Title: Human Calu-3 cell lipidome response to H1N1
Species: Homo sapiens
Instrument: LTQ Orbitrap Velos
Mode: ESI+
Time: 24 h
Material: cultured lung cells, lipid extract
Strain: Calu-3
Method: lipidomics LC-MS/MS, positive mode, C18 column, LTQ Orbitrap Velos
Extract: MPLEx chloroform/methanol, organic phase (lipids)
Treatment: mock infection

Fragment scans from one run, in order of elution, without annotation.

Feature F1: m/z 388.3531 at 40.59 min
No. peak_mz INTENSITY
1 95.084 1
2 105.069 30
3 109.100 1
4 122.095 57
5 284.291 1
6 388.352 100

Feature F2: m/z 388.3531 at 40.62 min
No. peak_mz INTENSITY
1 95.122 1
2 103.022 2
3 105.069 45
4 112.028 2
5 122.046 100
6 125.091 1
7 199.040 2
8 232.264 1
9 245.030 1
10 292.032 1
11 303.109 1
12 316.376 2
13 325.378 2
14 328.203 3
15 330.282 1
16 342.345 2
17 343.198 2
18 356.298 3
19 370.251 9
20 371.194 43

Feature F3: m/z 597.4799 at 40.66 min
No. peak_mz INTENSITY
1 131.095 2
2 171.115 2
3 199.187 3
4 219.254 11
5 239.209 4
6 267.187 4
7 269.262 3
8 271.301 2
9 274.032 2
10 311.238 46
11 313.271 100
12 314.749 2
13 365.384 2
14 367.398 6
15 499.317 2
16 503.475 2
17 520.368 2
18 537.203 8
19 554.296 5
20 579.359 12
21 580.516 4
22 588.209 7

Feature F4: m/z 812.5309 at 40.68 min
No. peak_mz INTENSITY
1 184.019 15
2 207.996 71
3 454.347 5
4 546.419 6
5 548.515 5
6 594.332 9
7 605.537 67
8 627.727 45
9 645.580 9
10 661.873 8
11 700.367 17
12 714.657 33
13 725.570 100
14 727.525 7
15 736.764 5
16 752.347 8
17 753.662 9
18 754.696 12
19 756.423 100
20 776.377 6
21 794.473 17
22 795.700 6

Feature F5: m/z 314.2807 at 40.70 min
No. peak_mz INTENSITY
1 83.109 9
2 138.113 7
3 138.855 4
4 183.077 6
5 184.066 4
6 187.117 5
7 204.987 5
8 206.047 18
9 216.950 6
10 228.944 8
11 239.259 5
12 254.257 10
13 255.197 7
14 255.889 6
15 258.190 12
16 267.317 11
17 268.255 13
18 279.180 10
19 286.274 10
20 296.202 53
21 297.155 100
22 305.234 5

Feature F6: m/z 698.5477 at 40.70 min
No. peak_mz INTENSITY
1 95.084 2
2 121.100 2
3 135.114 1
4 146.980 32
5 184.071 4
6 191.140 3
7 247.239 1
8 252.265 17
9 254.245 2
10 264.265 100
11 266.279 2
12 272.254 4
13 282.275 7
14 493.418 14
15 506.486 4
16 515.400 20
17 518.486 12
18 520.501 5
19 536.498 4
20 600.504 1
21 639.391 7
22 643.206 2

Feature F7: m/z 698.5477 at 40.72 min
No. peak_mz INTENSITY
1 221.037 1
2 264.233 3
3 272.192 2
4 369.207 2
5 506.598 4
6 515.388 15
7 516.314 2
8 518.491 100
9 519.528 2
10 520.646 11
11 536.467 40
12 578.433 1
13 583.333 1
14 596.553 1
15 600.625 5
16 639.393 91
17 640.411 7
18 642.409 3
19 662.686 2
20 664.441 2
21 680.361 7
22 681.441 5

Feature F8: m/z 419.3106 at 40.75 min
No. peak_mz INTENSITY
1 85.094 8
2 127.056 42
3 141.158 2
4 148.969 13
5 261.084 5
6 275.068 100
7 289.172 3
8 293.149 30
9 307.072 1
10 401.291 4

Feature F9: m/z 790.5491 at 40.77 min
No. peak_mz INTENSITY
1 184.028 16
2 185.999 5
3 272.059 4
4 456.193 4
5 490.416 3
6 536.349 6
7 581.082 4
8 591.035 10
9 605.623 100
10 607.226 3
11 649.548 29
12 666.656 8
13 709.216 3
14 721.275 5
15 731.597 31
16 732.247 8
17 747.547 13
18 757.286 8
19 758.695 5
20 772.636 19
21 773.599 11
22 775.322 3

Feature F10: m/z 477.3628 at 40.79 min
No. peak_mz INTENSITY
1 222.113 4
2 266.296 4
3 296.156 4
4 345.220 4
5 357.236 4
6 370.214 15
7 389.155 4
8 392.028 3
9 393.200 3
10 397.320 4
11 405.273 4
12 417.248 7
13 419.163 6
14 433.357 9
15 435.185 12
16 436.043 4
17 441.338 6
18 442.287 4
19 444.483 8
20 459.284 46
21 460.220 100
22 468.043 4

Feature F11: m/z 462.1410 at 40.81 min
No. peak_mz INTENSITY
1 377.036 2
2 402.051 5
3 415.152 1
4 426.436 1
5 429.141 2
6 434.083 2
7 444.085 11
8 445.142 100
9 446.210 1

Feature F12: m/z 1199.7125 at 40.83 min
No. peak_mz INTENSITY
1 336.047 3
2 337.231 3
3 507.349 1
4 582.704 2
5 590.348 2
6 724.732 4
7 767.083 2
8 781.231 2
9 874.645 2
10 885.747 7
11 886.632 28
12 925.406 2
13 936.548 2
14 988.821 4
15 1049.304 2
16 1056.663 2
17 1114.694 8
18 1157.818 2
19 1165.064 4
20 1169.103 3
21 1181.756 100
22 1182.642 3

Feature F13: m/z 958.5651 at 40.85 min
No. peak_mz INTENSITY
1 579.146 37
2 629.504 50
3 659.853 48
4 698.576 49
5 705.572 38
6 759.891 41
7 770.391 33
8 790.121 35
9 796.709 44
10 815.627 41
11 827.311 40
12 838.573 38
13 853.601 71
14 873.555 100
15 901.536 40
16 914.472 68
17 915.374 37
18 927.014 63
19 931.565 35
20 939.820 38
21 940.590 71
22 949.489 54

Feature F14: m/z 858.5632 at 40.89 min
No. peak_mz INTENSITY
1 184.021 69
2 398.094 7
3 479.356 7
4 503.559 8
5 535.526 7
6 598.676 15
7 635.744 9
8 673.701 38
9 696.557 8
10 702.589 7
11 713.473 8
12 739.023 7
13 754.688 9
14 771.448 60
15 772.574 16
16 773.643 12
17 799.713 37
18 816.945 9
19 835.042 7
20 840.784 31
21 841.551 21
22 858.573 100

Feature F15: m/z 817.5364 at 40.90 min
No. peak_mz INTENSITY
1 184.042 5
2 310.227 2
3 313.324 2
4 339.349 2
5 407.324 5
6 433.285 22
7 449.095 2
8 481.392 3
9 504.769 4
10 505.396 100
11 507.408 4
12 582.193 1
13 632.561 4
14 677.451 2
15 688.334 6
16 727.474 2
17 729.504 2
18 743.609 3
19 744.684 5
20 758.349 5
21 799.456 10
22 800.444 2

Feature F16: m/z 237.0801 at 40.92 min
No. peak_mz INTENSITY
1 116.967 81
2 134.977 10
3 152.987 3
4 195.033 100
5 227.922 1
6 237.080 7

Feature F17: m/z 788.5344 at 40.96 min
No. peak_mz INTENSITY
1 184.028 100
2 280.104 10
3 341.389 7
4 412.264 8
5 451.185 7
6 476.174 15
7 481.422 15
8 599.702 8
9 603.606 86
10 615.183 10
11 647.583 15
12 665.605 16
13 699.679 9
14 701.683 7
15 709.220 8
16 714.502 14
17 725.603 8
18 728.669 15
19 729.544 17
20 744.514 8
21 745.534 15
22 770.471 30

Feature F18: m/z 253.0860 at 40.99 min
No. peak_mz INTENSITY
1 95.084 12
2 108.925 66
3 109.100 9
4 116.967 47
5 123.115 7
6 126.936 15
7 132.962 18
8 150.954 15
9 150.971 6
10 168.982 100
11 193.000 14
12 195.034 37
13 196.167 5
14 197.114 6
15 207.208 4
16 211.027 9
17 217.191 5
18 225.057 6
19 229.920 48
20 235.164 5
21 235.200 6
22 239.916 14

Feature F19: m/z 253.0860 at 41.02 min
No. peak_mz INTENSITY
1 59.089 23
2 111.081 7
3 113.039 4
4 123.138 3
5 125.065 5
6 135.098 4
7 151.151 6
8 165.205 5
9 169.050 13
10 175.143 6
11 176.954 6
12 183.004 3
13 193.060 50
14 194.214 2
15 194.996 100
16 197.205 7
17 207.163 13
18 210.952 93
19 217.104 18
20 221.224 3
21 225.072 9
22 235.114 83

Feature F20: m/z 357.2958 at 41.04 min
No. peak_mz INTENSITY
1 115.037 11
2 227.922 4
3 258.793 1
4 266.995 4
5 267.964 20
6 267.997 2
7 268.992 18
8 270.971 3
9 285.006 26
10 286.006 15
11 287.003 100
12 288.003 3
13 298.845 2
14 316.854 57
15 317.855 2
16 326.850 12
17 339.230 1
18 341.032 5

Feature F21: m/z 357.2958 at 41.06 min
No. peak_mz INTENSITY
1 71.077 4
2 115.016 29
3 132.977 18
4 219.082 2
5 227.102 11
6 229.263 3
7 245.140 100
8 257.134 3
9 265.230 3
10 267.823 2
11 269.034 25
12 270.028 3
13 271.118 2
14 282.200 2
15 283.148 6
16 296.198 2
17 297.147 4
18 298.300 2
19 315.064 2
20 339.290 17
21 340.128 10
22 349.130 2

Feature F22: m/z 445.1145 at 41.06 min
No. peak_mz INTENSITY
1 95.084 1
2 98.095 3
3 116.106 1
4 130.121 3
5 149.042 2
6 156.136 25
7 157.139 2
8 170.152 1
9 174.146 1
10 188.162 100
11 189.165 11
12 206.172 2
13 297.275 66
14 298.278 16
15 311.292 2
16 341.014 5
17 356.895 1
18 359.023 9
19 405.784 3
20 412.374 8
21 413.375 3
22 426.392 3

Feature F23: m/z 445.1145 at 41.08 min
No. peak_mz INTENSITY
1 156.041 7
2 165.056 2
3 188.162 33
4 189.121 6
5 219.196 3
6 297.205 81
7 298.315 17
8 311.354 6
9 332.073 2
10 341.019 2
11 371.219 2
12 384.953 5
13 389.348 2
14 401.192 2
15 402.286 2
16 403.471 2
17 412.361 6
18 413.412 6
19 426.362 6
20 427.380 27
21 428.214 7
22 429.044 100

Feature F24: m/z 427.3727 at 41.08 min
No. peak_mz INTENSITY
1 90.877 2
2 95.085 3
3 101.058 65
4 109.099 2
5 110.082 2
6 111.043 100
7 129.053 46
8 147.063 3
9 165.089 10
10 324.326 3
11 416.500 2

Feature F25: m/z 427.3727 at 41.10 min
No. peak_mz INTENSITY
1 129.021 15
2 141.077 3
3 185.217 2
4 251.164 2
5 269.173 100
6 287.263 27
7 309.374 1
8 315.217 2
9 367.294 1
10 369.298 2
11 381.317 2
12 382.767 1
13 409.396 10
14 410.416 3

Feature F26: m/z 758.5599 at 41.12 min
No. peak_mz INTENSITY
1 184.060 100
2 280.976 34
3 282.124 4
4 341.027 4
5 355.189 7
6 392.313 4
7 429.168 13
8 472.844 3
9 503.136 38
10 504.073 5
11 573.549 7
12 575.583 3
13 617.622 16
14 673.476 6
15 699.522 23
16 700.395 6
17 702.486 4
18 705.018 3
19 731.480 3
20 740.578 85
21 741.497 7
22 745.344 4

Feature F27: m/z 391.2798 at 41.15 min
No. peak_mz INTENSITY
1 113.085 28
2 148.982 84
3 167.003 20
4 251.134 3
5 259.740 1
6 261.057 22
7 279.104 100
8 349.256 1
9 373.397 4
10 374.214 1

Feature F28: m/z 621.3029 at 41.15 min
No. peak_mz INTENSITY
1 117.008 1
2 147.115 3
3 159.078 4
4 193.038 2
5 213.161 3
6 215.140 11
7 223.049 12
8 241.191 2
9 243.171 4
10 244.994 2
11 271.202 20
12 279.111 17
13 295.106 1
14 321.024 2
15 335.173 13
16 377.086 5
17 397.055 2
18 433.148 25
19 453.117 13
20 509.178 28
21 565.241 4
22 621.301 100

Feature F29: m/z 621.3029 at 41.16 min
No. peak_mz INTENSITY
1 159.034 1
2 215.188 4
3 222.961 1
4 241.172 6
5 243.176 2
6 271.167 13
7 279.070 5
8 335.161 18
9 377.132 2
10 433.161 13
11 453.214 5
12 509.217 37
13 565.273 100
14 603.324 2
15 604.377 2

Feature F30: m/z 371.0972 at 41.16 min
No. peak_mz INTENSITY
1 101.058 1
2 111.043 2
3 116.966 16
4 118.983 1
5 129.053 2
6 149.043 5
7 159.013 2
8 167.055 1
9 192.894 2
10 195.033 71
11 266.995 16
12 268.946 4
13 268.974 4
14 281.047 5
15 285.006 100
16 299.058 5
17 301.057 1
18 310.992 5
19 329.002 3
20 339.033 3
21 353.039 1
22 355.065 60

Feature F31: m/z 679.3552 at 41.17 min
No. peak_mz INTENSITY
1 90.121 4
2 127.148 5
3 184.071 100
4 185.074 28
5 186.075 15
6 315.358 4
7 374.099 3
8 429.843 4
9 628.326 4
10 632.794 4

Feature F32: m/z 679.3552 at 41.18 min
No. peak_mz INTENSITY
1 183.990 57
2 185.067 30
3 186.092 8
4 311.185 7
5 325.166 8
6 370.156 7
7 549.364 10
8 561.402 13
9 581.485 9
10 588.962 6
11 593.971 20
12 605.077 10
13 617.406 17
14 618.902 15
15 619.632 7
16 635.815 9
17 644.211 14
18 649.094 13
19 649.734 8
20 661.429 99
21 662.552 100
22 670.462 12

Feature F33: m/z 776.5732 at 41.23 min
No. peak_mz INTENSITY
1 184.064 85
2 185.079 6
3 338.193 3
4 369.419 4
5 469.779 2
6 512.596 4
7 545.455 3
8 591.623 20
9 603.457 3
10 613.781 2
11 652.480 5
12 660.366 4
13 666.923 3
14 680.343 3
15 715.937 8
16 716.636 7
17 717.551 4
18 733.098 3
19 735.471 2
20 758.706 100
21 759.661 7
22 765.621 3

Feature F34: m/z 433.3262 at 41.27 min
No. peak_mz INTENSITY
1 98.983 100
2 208.950 27
3 210.947 31
4 212.944 4
5 320.915 8
6 322.912 4
7 377.087 1

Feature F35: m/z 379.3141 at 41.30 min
No. peak_mz INTENSITY
1 150.961 9
2 179.087 20
3 183.034 8
4 191.170 8
5 250.032 15
6 255.007 8
7 265.275 8
8 268.194 9
9 281.110 7
10 297.081 7
11 319.130 58
12 320.329 13
13 321.173 15
14 333.135 9
15 337.148 8
16 343.103 13
17 344.227 15
18 351.183 20
19 361.294 100
20 362.140 69
21 369.667 8
22 370.778 24

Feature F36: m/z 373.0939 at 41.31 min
No. peak_mz INTENSITY
1 111.043 6
2 127.082 2
3 139.950 2
4 145.038 2
5 149.042 4
6 187.094 12
7 195.030 2
8 196.037 3
9 246.958 8
10 261.760 3
11 266.993 3
12 268.992 16
13 270.972 4
14 283.259 5
15 284.266 4
16 285.005 22
17 286.007 17
18 287.003 100
19 301.055 3
20 333.686 2
21 341.035 4
22 357.063 77

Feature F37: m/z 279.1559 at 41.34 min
No. peak_mz INTENSITY
1 107.084 9
2 109.100 17
3 135.115 14
4 149.021 100
5 223.048 16
6 261.173 10
7 261.218 20

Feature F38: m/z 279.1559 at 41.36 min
No. peak_mz INTENSITY
1 95.102 2
2 123.148 4
3 141.149 2
4 145.172 2
5 149.060 18
6 153.044 2
7 161.207 2
8 167.108 19
9 179.936 4
10 181.097 4
11 195.158 3
12 203.202 3
13 205.044 100
14 215.111 2
15 219.226 6
16 221.151 4
17 223.128 5
18 225.183 2
19 236.244 3
20 238.244 4
21 246.988 2
22 261.230 38

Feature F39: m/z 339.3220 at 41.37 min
No. peak_mz INTENSITY
1 95.084 100
2 97.100 57
3 99.079 2
4 109.100 80
5 111.115 34
6 121.100 4
7 123.115 52
8 125.131 8
9 135.115 5
10 137.131 24
11 139.110 3
12 149.131 4
13 151.146 11
14 153.126 3
15 163.146 2
16 165.162 7
17 179.177 4
18 193.192 4
19 247.238 4
20 249.254 13
21 265.250 4
22 267.265 51

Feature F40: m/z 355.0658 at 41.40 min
No. peak_mz INTENSITY
1 103.071 8
2 175.136 5
3 176.182 2
4 199.179 1
5 247.179 1
6 255.163 4
7 266.975 100
8 267.942 2
9 268.994 2
10 281.208 2
11 285.090 7
12 295.069 3
13 296.273 1
14 299.269 1
15 309.280 2
16 336.382 1
17 337.234 14
18 338.239 2
19 339.044 2

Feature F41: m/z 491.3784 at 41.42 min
No. peak_mz INTENSITY
1 135.140 7
2 270.295 23
3 299.130 6
4 358.192 9
5 376.211 6
6 378.318 9
7 403.121 13
8 409.714 7
9 415.263 9
10 420.423 6
11 431.059 48
12 432.031 12
13 433.356 20
14 446.262 9
15 448.185 5
16 455.343 24
17 456.364 10
18 463.494 8
19 473.467 100
20 474.472 27
21 475.140 6
22 483.217 30

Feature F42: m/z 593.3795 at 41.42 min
No. peak_mz INTENSITY
1 104.106 100
2 105.109 8
3 133.085 7
4 144.940 4
5 155.009 3
6 155.829 3
7 184.071 25
8 195.034 6
9 393.452 3
10 395.144 4
11 548.277 3
12 555.297 3

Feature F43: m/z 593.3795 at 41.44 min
No. peak_mz INTENSITY
1 195.104 15
2 271.933 11
3 283.335 10
4 291.256 14
5 399.271 20
6 455.909 28
7 507.917 10
8 516.118 11
9 517.548 13
10 531.862 15
11 533.153 37
12 534.194 28
13 557.486 18
14 562.157 12
15 563.014 13
16 564.425 13
17 574.540 24
18 575.489 100
19 576.432 59
20 577.314 39
21 584.570 15
22 585.259 51

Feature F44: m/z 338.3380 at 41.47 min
No. peak_mz INTENSITY
1 95.026 2
2 97.046 2
3 109.056 2
4 142.077 2
5 163.168 2
6 177.187 2
7 191.116 3
8 198.198 3
9 209.115 3
10 212.200 2
11 226.185 2
12 233.232 2
13 240.244 6
14 254.237 5
15 265.193 2
16 279.333 5
17 280.308 3
18 282.242 3
19 296.176 3
20 303.230 52
21 320.330 6
22 321.257 100

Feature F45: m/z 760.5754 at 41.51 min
No. peak_mz INTENSITY
1 183.983 100
2 184.876 2
3 280.975 3
4 282.058 2
5 431.116 2
6 494.395 1
7 496.377 5
8 503.174 2
9 504.294 2
10 505.205 3
11 522.362 13
12 547.421 2
13 575.609 6
14 619.593 6
15 675.142 1
16 701.253 2
17 702.532 1
18 719.284 1
19 742.659 27
20 743.651 3

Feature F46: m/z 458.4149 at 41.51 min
No. peak_mz INTENSITY
1 116.106 2
2 134.116 1
3 156.136 6
4 174.147 35
5 325.306 100
6 440.404 5
7 458.414 95

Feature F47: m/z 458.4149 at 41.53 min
No. peak_mz INTENSITY
1 156.155 2
2 174.083 12
3 325.318 100
4 326.214 4
5 440.459 6
6 441.383 5

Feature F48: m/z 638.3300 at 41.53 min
No. peak_mz INTENSITY
1 94.124 1
2 98.051 1
3 106.866 1
4 184.071 2
5 261.938 1
6 283.259 4
7 311.293 3
8 337.019 4
9 338.024 2
10 393.080 9
11 394.084 8
12 446.914 2
13 469.107 3
14 470.114 4
15 525.171 12
16 526.176 37
17 557.462 1
18 581.236 15
19 582.238 100
20 588.786 2
21 605.346 2
22 631.987 1

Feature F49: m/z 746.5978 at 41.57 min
No. peak_mz INTENSITY
1 184.006 100
2 185.037 3
3 339.352 2
4 364.287 25
5 383.317 10
6 390.278 2
7 463.178 2
8 464.357 3
9 491.346 1
10 547.379 6
11 561.420 2
12 605.546 18
13 672.475 1
14 684.226 1
15 687.485 2
16 688.644 1
17 702.466 1
18 703.589 2
19 710.524 3
20 727.743 3
21 728.696 13
22 729.631 7

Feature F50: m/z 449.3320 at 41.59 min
No. peak_mz INTENSITY
1 109.068 6
2 169.042 7
3 193.099 7
4 235.236 8
5 239.134 8
6 251.097 6
7 259.038 7
8 289.200 10
9 291.260 7
10 321.330 9
11 335.174 6
12 361.349 11
13 389.251 28
14 392.974 100
15 403.300 7
16 407.253 17
17 413.314 19
18 421.448 6
19 431.182 68
20 432.208 37
21 433.124 34
22 440.283 12

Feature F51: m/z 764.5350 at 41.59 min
No. peak_mz INTENSITY
1 104.106 1
2 124.998 2
3 184.071 100
4 185.074 13
5 186.075 5
6 435.185 2
7 453.195 1
8 623.501 1

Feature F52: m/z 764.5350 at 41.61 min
No. peak_mz INTENSITY
1 184.105 44
2 186.045 10
3 339.334 9
4 409.137 7
5 437.275 18
6 463.445 8
7 578.593 16
8 579.653 36
9 600.531 8
10 623.570 74
11 641.593 9
12 666.554 11
13 667.489 12
14 679.332 11
15 683.405 9
16 686.830 8
17 705.481 26
18 706.650 9
19 721.559 14
20 742.813 8
21 746.546 100
22 747.528 19

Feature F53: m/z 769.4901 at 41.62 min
No. peak_mz INTENSITY
1 95.084 2
2 111.115 1
3 120.965 61
4 121.099 1
5 123.116 1
6 135.115 1
7 146.980 3
8 176.989 1
9 184.071 35
10 185.074 5
11 195.000 8
12 237.217 1
13 311.254 97
14 333.235 10
15 339.285 100
16 361.266 12
17 413.198 2
18 431.211 74
19 459.242 70
20 465.220 1
21 564.538 2
22 710.507 3

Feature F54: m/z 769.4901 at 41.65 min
No. peak_mz INTENSITY
1 184.114 1
2 311.302 7
3 333.273 3
4 339.349 5
5 361.326 3
6 413.260 2
7 431.183 100
8 432.190 1
9 441.299 1
10 459.256 100
11 709.369 3
12 710.627 18
13 713.479 2
14 725.600 1
15 751.522 14
16 752.385 1

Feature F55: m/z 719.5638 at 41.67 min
No. peak_mz INTENSITY
1 183.994 96
2 185.104 5
3 219.113 2
4 380.233 3
5 437.134 2
6 463.463 7
7 484.460 2
8 578.517 5
9 599.427 2
10 604.510 3
11 619.464 2
12 621.190 2
13 643.516 2
14 645.450 2
15 646.411 2
16 659.474 3
17 675.227 3
18 676.597 3
19 689.839 2
20 700.490 2
21 701.585 100
22 702.567 6

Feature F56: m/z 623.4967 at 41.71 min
No. peak_mz INTENSITY
1 91.053 8
2 95.084 17
3 105.068 7
4 109.100 10
5 119.084 8
6 121.099 9
7 131.084 6
8 147.115 9
9 184.071 100
10 185.074 13
11 215.140 7
12 224.051 6
13 271.202 8
14 272.206 13
15 280.113 11
16 339.284 9
17 433.149 6
18 434.151 23
19 435.153 21
20 455.124 7
21 511.186 16
22 623.499 10

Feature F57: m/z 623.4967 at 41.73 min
No. peak_mz INTENSITY
1 159.090 5
2 184.093 15
3 265.249 5
4 269.214 5
5 271.263 5
6 272.265 11
7 273.333 6
8 279.222 7
9 280.231 5
10 335.255 7
11 336.336 7
12 337.237 44
13 339.377 63
14 434.232 8
15 435.263 9
16 509.293 6
17 510.277 22
18 511.274 27
19 566.361 20
20 567.280 100
21 605.378 17
22 606.444 6

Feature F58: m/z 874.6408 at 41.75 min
No. peak_mz INTENSITY
1 561.850 3
2 590.297 4
3 592.129 3
4 647.430 3
5 678.503 3
6 687.769 4
7 688.994 4
8 689.772 100
9 690.490 3
10 754.710 8
11 757.964 3
12 758.585 3
13 787.448 20
14 789.768 3
15 814.723 5
16 815.481 6
17 829.771 3
18 831.057 5
19 838.651 4
20 845.833 3
21 856.541 13
22 857.552 4

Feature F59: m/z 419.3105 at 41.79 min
No. peak_mz INTENSITY
1 85.085 6
2 127.088 36
3 127.880 1
4 141.155 2
5 148.973 18
6 167.069 2
7 261.178 4
8 265.233 2
9 273.968 4
10 275.104 100
11 289.129 4
12 293.153 24
13 307.189 2
14 401.318 7
15 402.220 2

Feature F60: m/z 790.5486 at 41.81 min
No. peak_mz INTENSITY
1 184.077 6
2 185.203 2
3 262.167 3
4 309.151 3
5 320.309 3
6 435.311 83
7 453.321 15
8 463.325 93
9 481.353 14
10 524.543 3
11 526.419 2
12 591.734 4
13 602.513 3
14 605.591 100
15 636.891 2
16 643.383 3
17 649.697 3
18 703.500 4
19 731.641 6
20 747.655 7
21 772.790 7
22 773.640 11

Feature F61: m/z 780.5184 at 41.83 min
No. peak_mz INTENSITY
1 146.980 20
2 170.959 2
3 184.070 100
4 185.074 8
5 186.075 6
6 204.007 2
7 239.904 2
8 344.904 2
9 375.056 2
10 410.926 2
11 562.251 3
12 575.490 5
13 597.476 50
14 603.082 2
15 720.391 4
16 721.466 29
17 742.858 2

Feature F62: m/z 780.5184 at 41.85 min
No. peak_mz INTENSITY
1 184.084 13
2 366.338 2
3 443.225 2
4 525.514 2
5 562.624 5
6 563.432 2
7 591.392 2
8 592.766 2
9 595.639 2
10 597.637 9
11 626.176 1
12 639.657 3
13 682.631 2
14 706.496 3
15 720.545 4
16 721.575 100
17 724.465 2
18 737.671 4
19 752.480 3
20 762.603 11
21 763.499 2
22 764.248 1

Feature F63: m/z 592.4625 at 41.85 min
No. peak_mz INTENSITY
1 104.106 100
2 124.998 10
3 184.071 36
4 240.096 1
5 592.460 10
